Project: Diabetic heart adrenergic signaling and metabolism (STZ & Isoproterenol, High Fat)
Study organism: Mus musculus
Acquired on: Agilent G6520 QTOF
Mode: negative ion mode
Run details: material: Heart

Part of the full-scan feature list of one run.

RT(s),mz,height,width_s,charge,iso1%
1114,275.107,9.5e2,14,-,-
1114,337.905,9.5e2,7,-,-
1114,513.302,8.7e2,9,-,-
1114,365.226,7.4e2,10,-,-
1114,409.279,7.3e2,17,-,-
1114,475.293,7.3e2,12,-,-
1115,141.019,8.9e2,7,-,-
1115,347.218,7.7e2,18,-,-
1115,335.904,7.5e2,20,-,-
1115,352.860,7.4e2,21,-,-
1116,309.104,1.3e3,4,-,-
1116,263.009,1.1e3,14,-,-
1116,339.040,1.0e3,13,-,-
1116,346.879,9.9e2,8,-,-
1116,217.102,9.8e2,8,-,-
1116,174.059,9.5e2,20,-,-
1116,270.909,9.0e2,6,-,-
1116,195.908,7.0e2,42,-,-
1116,120.040,6.9e2,15,-,-
1117,272.886,1.6e3,21,-,-
1117,177.041,1.2e3,8,-,-
1117,399.102,9.6e2,8,-,-
1117,161.047,8.2e2,8,-,-
1118,295.070,1.5e3,9,-,-
1118,274.885,1.1e3,7,-,-
1119,145.053,1.1e3,9,-,-
1119,490.285,9.9e2,7,-,-
1119,147.031,9.7e2,6,-,-
1119,828.986,9.4e2,14,-,-
1121,477.271,9.9e2,15,-,-
1121,491.276,8.5e2,19,-,-
1122,680.115,1.6e3,11,-,-
1122,532.321,7.6e2,22,-,-
1122,110.999,7.5e2,4,-,-
1123,475.305,8.3e2,11,-,-
1123,517.286,7.2e2,7,-,-
1124,473.288,1.1e3,16,1,45
1125,241.011,1.0e3,17,-,-
1125,255.240,7.5e2,5,-,-
1125,263.016,7.5e2,12,-,-
1126,74.031,1.2e3,9,-,-
1126,501.279,8.8e2,12,-,-
1126,278.161,8.6e2,11,-,-
1126,267.044,8.1e2,13,-,-
1127,174.973,1.5e3,9,-,-
1127,156.956,9.7e2,9,-,-
1127,304.181,8.1e2,10,-,-
1128,136.992,1.5e3,10,-,-
1128,585.080,1.4e3,13,-,-
1128,239.000,1.3e3,7,-,-
1128,416.277,9.2e2,21,-,-
1128,515.292,8.1e2,12,-,-
1128,155.956,7.3e2,10,-,-
1128,190.981,7.2e2,9,-,-
1128,513.301,7.1e2,14,-,-
1129,318.989,7.1e2,14,-,-
1130,503.283,1.6e3,14,-,-
1130,278.047,1.4e3,8,-,-
1130,386.978,9.6e2,10,-,-
1130,364.247,9.3e2,13,-,-
1130,176.986,7.9e2,14,-,-
1131,289.030,1.7e3,7,-,-
1131,435.290,1.3e3,22,-,-
1131,316.974,1.2e3,14,-,-
1131,505.289,8.8e2,27,-,-
1131,255.242,7.6e2,7,-,-
1132,315.975,1.6e3,12,-,-
1132,734.118,9.4e2,7,-,-
1132,418.247,8.3e2,9,-,-
1132,444.248,7.7e2,24,-,-
1132,318.155,7.4e2,13,-,-
1132,445.288,7.2e2,12,-,-
1133,122.974,1.5e3,16,-,-
1133,718.126,1.2e3,12,-,-
1133,491.270,9.6e2,15,-,-
1134,396.872,7.2e2,16,-,-
1135,432.272,8.9e2,24,-,-
1136,176.053,1.1e3,16,-,-
1136,316.968,1.0e3,7,-,-
1136,637.352,8.4e2,12,-,-
1136,233.052,8.2e2,12,-,-
1136,147.035,7.6e2,8,-,-
1136,380.913,7.3e2,17,-,-
1137,336.906,1.8e3,18,-,-
1137,196.908,1.1e3,5,-,-
1137,501.271,8.7e2,31,-,-
1137,530.321,7.5e2,20,-,-
1138,247.048,1.2e3,8,-,-
1138,736.089,1.1e3,9,-,-
1138,287.916,9.2e2,8,-,-
1138,223.050,9.1e2,6,-,-
1138,418.240,7.5e2,6,-,-
1138,197.961,7.2e2,13,-,-
1138,141.017,7.0e2,7,-,-
1139,462.271,1.2e3,7,-,-
1139,237.990,1.0e3,4,-,-
1139,348.561,8.3e2,6,-,-
1140,163.025,1.6e3,8,-,-
1140,332.988,1.3e3,5,-,-
1140,558.063,8.4e2,11,-,-
1140,117.018,8.2e2,11,-,-
1140,470.930,7.7e2,7,-,-
1140,475.297,7.6e2,17,-,-
1141,238.983,1.4e3,6,-,-
1141,156.943,1.2e3,17,-,-
1141,540.927,1.0e3,7,-,-
1141,459.307,9.6e2,41,-,-
1141,522.913,9.4e2,6,-,-
1141,391.954,7.4e2,8,-,-
1142,410.965,1.5e3,8,-,-
1142,409.012,1.0e3,7,-,-
1142,130.996,9.5e2,10,-,-
1142,484.944,9.1e2,5,-,-
1142,684.109,8.5e2,9,-,-
1142,365.227,7.3e2,75,-,-
1143,1036.152,1.4e3,8,1,47
1143,354.957,1.3e3,9,-,-
1143,595.021,9.1e2,7,-,-
1143,256.968,7.4e2,15,-,-
1143,130.993,7.1e2,8,-,-
1144,426.938,1.7e3,5,-,-
1144,211.079,1.1e3,21,-,-
1144,537.016,9.2e2,4,-,-
1144,116.954,8.4e2,10,-,-
1144,994.111,6.8e2,8,-,-
1145,511.022,1.3e3,8,-,-
1145,274.987,1.3e3,9,-,-
1145,152.995,1.1e3,10,-,-
1145,178.888,7.9e2,8,-,-
1145,177.043,6.9e2,11,-,-
1146,59.016,1.7e3,26,-,-
1146,464.917,1.6e3,8,-,-
1146,466.942,1.4e3,16,-,-
1146,255.235,9.4e2,41,-,-
1147,334.949,1.1e3,13,-,-
1147,433.039,8.8e2,7,-,-
1147,176.899,8.4e2,7,-,-
1147,313.976,7.2e2,4,-,-
1148,309.993,1.4e3,16,-,-
1148,491.018,1.1e3,7,-,-
1148,1000.123,1.1e3,8,1,49
1148,406.960,8.1e2,9,-,-
1148,283.266,7.8e2,59,-,-
1148,1082.139,7.7e2,10,-,-
1148,281.007,7.2e2,8,-,-
1149,454.984,1.6e3,10,-,-
1149,542.999,1.0e3,7,-,-
1149,267.022,9.3e2,11,-,-
1149,163.023,7.8e2,10,-,-
1150,525.071,1.6e3,11,-,-
1150,791.139,1.1e3,17,-,-
1150,241.014,1.0e3,7,-,-
1150,346.057,9.0e2,17,-,-
1150,391.962,8.1e2,9,-,-
1150,432.267,7.6e2,31,-,-
1150,844.085,7.4e2,10,-,-
1150,120.039,7.3e2,38,-,-
1151,474.946,1.5e3,9,-,-
1151,573.014,8.0e2,8,-,-
1151,146.028,6.9e2,14,-,-
1152,223.003,1.3e3,11,-,-
1152,555.084,1.3e3,9,-,-
1152,788.157,1.1e3,14,-,-
1152,1088.140,1.0e3,9,1,59
1152,500.941,9.7e2,10,-,-
1152,862.121,9.7e2,12,-,-
1152,362.993,9.5e2,14,-,-
1152,338.002,7.7e2,9,-,-
1152,552.923,7.6e2,14,-,-
1153,374.995,1.8e3,11,-,-
1153,330.986,1.7e3,11,-,-
1153,348.987,1.7e3,14,-,-
1153,888.121,9.3e2,15,-,-
1153,297.023,9.3e2,7,-,-
1153,557.048,8.9e2,5,-,-
1154,325.021,1.0e3,7,-,-
1154,864.091,9.8e2,18,1,40
1154,529.056,7.4e2,17,-,-
1154,220.982,7.0e2,16,-,-
1154,1118.151,7.0e2,10,-,-
1155,522.966,1.6e3,9,-,-
1155,73.031,1.3e3,9,-,-
1155,236.988,9.4e2,15,-,-
1156,214.913,1.2e3,7,-,-
1156,306.995,8.4e2,9,-,-
1158,475.303,8.6e2,13,-,-
1158,256.961,8.4e2,18,-,-
1160,408.981,1.3e3,10,-,-
1160,503.281,1.2e3,9,-,-
1160,416.271,8.8e2,31,-,-
1161,257.926,1.1e3,29,-,-
1161,477.275,9.4e2,5,-,-
1162,268.909,8.0e2,8,-,-
1162,490.304,7.5e2,7,-,-
1162,192.911,7.1e2,14,-,-
1164,174.956,1.7e3,16,-,-
1165,435.286,1.5e3,42,-,-
1165,348.909,1.4e3,5,-,-
1166,396.867,1.7e3,32,-,-
1166,195.908,1.0e3,27,-,-
